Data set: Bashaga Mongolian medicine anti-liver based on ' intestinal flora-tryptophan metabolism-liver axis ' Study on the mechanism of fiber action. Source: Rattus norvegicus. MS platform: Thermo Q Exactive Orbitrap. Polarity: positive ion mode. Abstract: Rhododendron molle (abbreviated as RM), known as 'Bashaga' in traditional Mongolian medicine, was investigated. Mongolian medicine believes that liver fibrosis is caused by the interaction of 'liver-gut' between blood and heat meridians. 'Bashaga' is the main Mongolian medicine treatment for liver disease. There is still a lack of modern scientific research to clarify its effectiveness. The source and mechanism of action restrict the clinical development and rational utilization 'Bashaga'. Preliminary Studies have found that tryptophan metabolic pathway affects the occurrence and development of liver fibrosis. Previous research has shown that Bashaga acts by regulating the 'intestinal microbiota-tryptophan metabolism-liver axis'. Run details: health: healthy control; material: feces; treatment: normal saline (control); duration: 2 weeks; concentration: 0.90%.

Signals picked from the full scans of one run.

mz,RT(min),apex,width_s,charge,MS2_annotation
405.352,10.34,2.1e6,9,-,
425.342,10.41,5.7e6,9,1,C29H45O2+
443.352,10.41,5.3e6,9,1,C29H47O3+
311.679,10.41,5.2e6,9,2,
310.679,10.41,4.4e6,9,-,
481.366,10.41,3.2e6,32,-,
120.026,10.41,2.1e6,51,-,
393.352,10.48,4.8e6,9,1,
411.362,10.52,1.3e7,11,1,C29H47O+
184.986,10.52,7.0e6,77,1,
282.279,10.52,3.1e6,9,-,
337.167,10.56,8.0e6,9,1,
182.985,10.56,4.4e6,66,-,
357.300,10.59,9.3e6,9,-,
339.290,10.59,7.7e6,9,-,
265.253,10.59,4.6e6,9,-,C18H34O2 [M+H-H2O]+
499.340,10.63,1.3e7,8,1,
459.347,10.63,5.9e6,8,1,C29H47O4+
311.258,10.63,5.4e6,8,1,
279.232,10.63,2.7e6,13,1,
521.385,10.63,2.0e6,11,2,
499.371,10.66,5.2e6,9,2,
483.366,10.66,5.0e6,6,-,
565.444,10.66,3.5e6,6,-,
479.837,10.66,3.4e6,9,2,
501.298,10.66,2.9e6,9,-,
497.360,10.66,2.6e6,11,1,
501.850,10.66,2.1e6,9,2,
477.359,10.70,5.5e6,9,2,
621.470,10.70,3.6e6,9,-,
369.298,10.70,3.1e6,6,-,
270.279,10.70,2.9e6,9,-,
110.021,10.73,2.6e7,55,-,
455.346,10.73,4.9e6,9,2,
457.823,10.73,3.7e6,9,2,
110.522,10.73,2.3e6,62,-,
848.631,10.77,4.5e6,11,1,C42H90NO15+
435.810,10.77,2.3e6,6,2,
297.279,10.80,7.1e7,9,1,
265.253,10.80,1.6e7,9,1,C18H34O2 [M+H-H2O]+
336.290,10.80,1.2e7,9,-,C21H38NO2+
804.604,10.80,8.9e6,13,1,
247.242,10.80,5.4e6,9,-,C18H31+
809.559,10.80,2.7e6,8,1,
760.578,10.84,1.1e7,8,1,
765.533,10.84,3.7e6,8,1,
483.382,10.84,2.4e6,8,1,
591.460,10.91,1.7e7,9,1,
716.552,10.91,1.5e7,9,1,
569.478,10.91,1.1e7,9,1,
721.507,10.91,3.6e6,9,1,
413.342,10.91,3.5e6,9,-,C28H45O2+
672.526,10.95,1.3e7,8,1,
677.481,10.95,3.2e6,8,1,
628.500,10.98,1.5e7,8,1,
273.258,10.98,5.6e6,8,-,C20H33+
633.455,10.98,3.4e6,6,1,
584.474,11.02,1.2e7,11,1,
335.256,11.02,4.4e6,8,-,
313.274,11.02,3.9e6,8,-,
200.228,11.02,2.1e6,73,1,
540.448,11.05,8.1e6,8,1,C28H62NO8+
545.403,11.05,3.4e6,6,1,
589.428,11.05,2.8e6,11,1,
411.362,11.09,1.2e8,8,1,C29H47O+
393.352,11.09,2.2e7,8,1,
328.321,11.09,1.7e7,8,1,
217.195,11.09,6.2e6,8,1,C16H25+
189.164,11.09,6.2e6,8,-,C14H21+
496.421,11.09,5.0e6,8,1,
615.460,11.09,3.9e6,8,1,
177.164,11.09,3.3e6,8,-,
193.159,11.09,3.1e6,8,-,
501.377,11.09,2.9e6,8,1,
203.180,11.09,2.8e6,8,-,
175.148,11.09,2.1e6,8,-,
468.322,11.12,1.3e7,6,1,
446.339,11.12,7.6e6,9,1,
452.395,11.12,2.6e6,8,-,
457.350,11.12,2.5e6,8,-,
645.471,11.12,2.1e6,30,-,
308.295,11.16,3.9e6,6,1,
483.309,11.16,3.0e6,9,1,
445.332,11.16,2.2e6,13,-,
485.361,11.23,1.3e7,8,1,
409.347,11.37,6.2e7,9,1,C29H45O+
427.357,11.37,6.1e7,9,1,C29H47O2+
245.190,11.37,4.6e6,9,1,C17H25O+
445.368,11.37,3.6e6,11,1,C29H49O3+
403.358,11.37,2.6e6,9,-,
313.253,11.37,2.5e6,6,-,C22H33O+
219.175,11.37,2.4e6,9,-,
617.475,11.37,2.3e6,13,1,
391.336,11.37,2.0e6,6,1,
406.330,11.40,9.3e6,13,1,
338.342,11.40,5.6e6,13,1,C22H44NO+
613.444,11.40,3.3e6,30,1,
591.461,11.44,3.4e6,8,1,
440.327,11.44,2.0e6,6,1,
293.248,11.62,2.7e6,9,-,C19H33O2+
617.475,11.65,7.3e6,9,1,
279.232,11.65,4.6e6,9,1,C18H31O2+
459.347,11.69,1.7e7,9,1,C29H47O4+
417.300,11.69,2.0e6,11,1,C26H41O4+
112.018,11.72,7.0e6,19,-,
425.378,11.79,2.6e6,9,1,C30H49O+
433.285,11.83,3.7e7,9,1,
432.278,11.83,8.5e6,9,-,
432.360,11.83,2.0e6,15,1,
469.329,11.83,2.0e6,9,1,
409.347,11.87,5.0e6,9,1,C29H45O+
284.295,11.94,3.5e7,6,1,
131.534,11.94,5.5e6,9,-,
146.981,11.94,3.4e6,92,-,
112.018,11.97,9.8e6,13,-,
465.371,11.97,6.4e6,9,1,
407.368,11.97,6.4e6,9,1,C30H47+
411.363,11.97,3.9e6,6,-,C29H47O+
425.342,11.97,3.7e6,6,-,C29H45O2+
107.967,11.97,3.1e6,66,-,
102.092,12.08,3.0e6,130,-,C5H12NO+
111.021,12.12,2.9e7,17,-,
112.018,12.15,1.1e7,15,-,
132.531,12.15,3.0e6,49,-,
310.311,12.15,2.8e6,9,1,
131.534,12.22,7.2e6,15,-,
200.228,12.33,2.6e6,109,-,
463.355,12.36,3.3e6,13,1,
423.363,12.36,2.3e6,13,1,
429.374,12.44,2.0e6,15,1,
427.358,12.47,1.6e7,9,1,
112.018,12.47,1.1e7,19,-,
110.021,12.47,9.4e6,15,-,
605.476,12.47,8.6e6,9,1,
446.373,12.47,6.3e6,15,1,
583.494,12.47,5.0e6,6,1,
107.967,12.47,3.8e6,13,-,
201.976,12.47,3.6e6,45,1,
468.358,12.47,3.3e6,9,1,
553.390,12.47,2.6e6,9,1,
165.091,12.47,2.3e6,9,-,
445.368,12.58,1.6e7,15,-,C29H49O3+
310.310,12.58,2.7e6,9,-,
131.534,12.61,7.0e6,13,-,
393.298,12.72,1.8e7,9,1,
415.357,12.72,3.1e6,11,1,
371.316,12.72,2.7e6,9,1,Di(2-ethylhexyl) adipate; C22H42O4 [M+H]+
437.340,12.72,2.7e6,11,1,
200.228,12.79,2.5e6,36,-,
425.378,12.83,3.6e6,9,1,C30H49O+
465.371,12.83,3.1e6,9,1,
568.427,12.86,4.4e6,9,1,
